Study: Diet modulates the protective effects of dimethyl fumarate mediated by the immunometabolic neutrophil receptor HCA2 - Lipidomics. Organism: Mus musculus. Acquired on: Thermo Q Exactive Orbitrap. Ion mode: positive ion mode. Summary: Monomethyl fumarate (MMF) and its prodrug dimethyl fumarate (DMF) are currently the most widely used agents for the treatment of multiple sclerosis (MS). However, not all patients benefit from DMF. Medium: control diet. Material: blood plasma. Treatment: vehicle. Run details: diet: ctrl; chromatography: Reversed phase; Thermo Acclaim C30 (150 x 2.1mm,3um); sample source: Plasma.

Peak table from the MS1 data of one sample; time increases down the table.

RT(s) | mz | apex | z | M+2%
135 | 995.611 | 1.7e5 | - | -
135 | 756.953 | 1.7e5 | - | -
138 | 500.311 | 8.4e5 | 1 | -
138 | 506.262 | 6.2e5 | - | -
138 | 643.424 | 5.4e5 | - | -
138 | 301.139 | 4.2e5 | - | -
138 | 530.322 | 3.5e5 | - | -
138 | 884.216 | 2.7e5 | - | -
138 | 837.020 | 2.7e5 | - | -
138 | 626.397 | 2.3e5 | - | -
138 | 969.853 | 2.3e5 | - | -
138 | 969.601 | 2.1e5 | - | -
138 | 885.301 | 1.9e5 | - | -
138 | 831.513 | 1.9e5 | - | -
138 | 1138.695 | 1.6e5 | - | -
138 | 766.481 | 1.5e5 | - | -
139 | 490.288 | 3.0e6 | 1 | -
139 | 398.324 | 2.7e6 | 1 | -
139 | 621.300 | 1.2e6 | 1 | -
139 | 643.282 | 8.1e5 | 1 | -
139 | 506.321 | 8.0e5 | - | -
139 | 450.295 | 7.4e5 | - | -
139 | 431.215 | 6.7e5 | - | -
139 | 665.264 | 4.9e5 | - | -
139 | 946.831 | 3.4e5 | - | -
139 | 902.806 | 3.0e5 | - | -
139 | 848.276 | 2.7e5 | - | -
139 | 926.577 | 2.0e5 | - | -
142 | 603.289 | 1.6e6 | 1 | -
142 | 870.039 | 5.3e5 | - | -
142 | 904.064 | 5.1e5 | - | -
142 | 983.601 | 4.2e5 | - | -
144 | 606.292 | 9.1e6 | 1 | 12
144 | 516.303 | 7.4e6 | 1 | -
144 | 531.245 | 6.8e6 | 1 | -
144 | 457.230 | 2.1e6 | - | -
144 | 532.277 | 1.6e6 | 1 | -
144 | 935.318 | 1.2e6 | - | -
144 | 1107.633 | 8.2e5 | - | -
144 | 547.219 | 6.7e5 | - | -
144 | 1058.620 | 4.9e5 | - | -
145 | 1083.632 | 6.4e6 | 1 | -
145 | 1059.632 | 3.4e6 | 1 | -
145 | 476.311 | 2.8e6 | - | -
145 | 448.339 | 1.3e6 | - | -
148 | 550.326 | 9.1e6 | 1 | -
148 | 512.332 | 6.8e6 | 1 | -
148 | 1035.634 | 3.6e6 | 1 | -
151 | 1037.650 | 8.7e6 | 1 | -
151 | 526.290 | 5.1e6 | - | -
151 | 424.339 | 4.0e6 | - | -
151 | 582.292 | 3.8e6 | - | -
151 | 507.245 | 3.4e6 | - | -
151 | 903.562 | 1.9e6 | - | -
154 | 1628.975 | 5.5e6 | 1 | -
154 | 1073.646 | 1.9e6 | - | -
157 | 1604.977 | 8.1e6 | 1 | 52
157 | 1101.621 | 4.5e6 | 1 | 78
157 | 1022.625 | 1.4e6 | - | -
157 | 914.821 | 1.4e6 | - | -
159 | 1077.623 | 7.2e6 | 1 | -
159 | 502.289 | 6.5e6 | - | -
159 | 1321.813 | 4.8e6 | 2 | -
159 | 1558.994 | 4.5e6 | 1 | -
159 | 1333.313 | 2.5e6 | 2 | -
159 | 1078.119 | 1.6e6 | - | -
162 | 520.304 | 9.1e6 | - | -
162 | 1001.651 | 7.5e6 | 1 | -
162 | 1062.149 | 4.7e6 | - | -
162 | 1050.649 | 1.5e6 | 2 | -
163 | 478.290 | 7.3e6 | 1 | -
163 | 1023.632 | 2.2e6 | - | -
163 | 882.053 | 1.9e6 | - | -
163 | 997.620 | 1.4e6 | - | -
163 | 298.344 | 1.4e6 | - | -
163 | 801.982 | 1.4e6 | - | -
166 | 558.292 | 7.5e6 | 1 | 15
166 | 399.207 | 3.2e6 | - | -
166 | 958.599 | 2.1e6 | - | -
166 | 1027.662 | 1.7e6 | - | -
166 | 536.295 | 1.1e6 | - | -
168 | 734.464 | 1.7e6 | - | -
168 | 904.064 | 1.5e6 | - | -
168 | 860.037 | 5.7e5 | - | -
171 | 734.213 | 1.8e6 | - | -
171 | 722.956 | 1.3e6 | - | -
171 | 781.826 | 9.8e5 | - | -
171 | 811.259 | 8.6e5 | - | -
171 | 778.741 | 8.5e5 | - | -
171 | 530.318 | 8.0e5 | - | -
172 | 958.266 | 2.3e6 | - | -
172 | 1025.649 | 2.1e6 | - | -
172 | 796.835 | 2.1e6 | - | -
172 | 745.220 | 2.0e6 | - | -
172 | 811.177 | 1.7e6 | - | -
172 | 915.582 | 1.7e6 | - | -
172 | 788.995 | 1.6e6 | - | -
172 | 778.488 | 1.6e6 | - | -
172 | 800.252 | 1.4e6 | - | -
172 | 863.319 | 1.4e6 | - | -
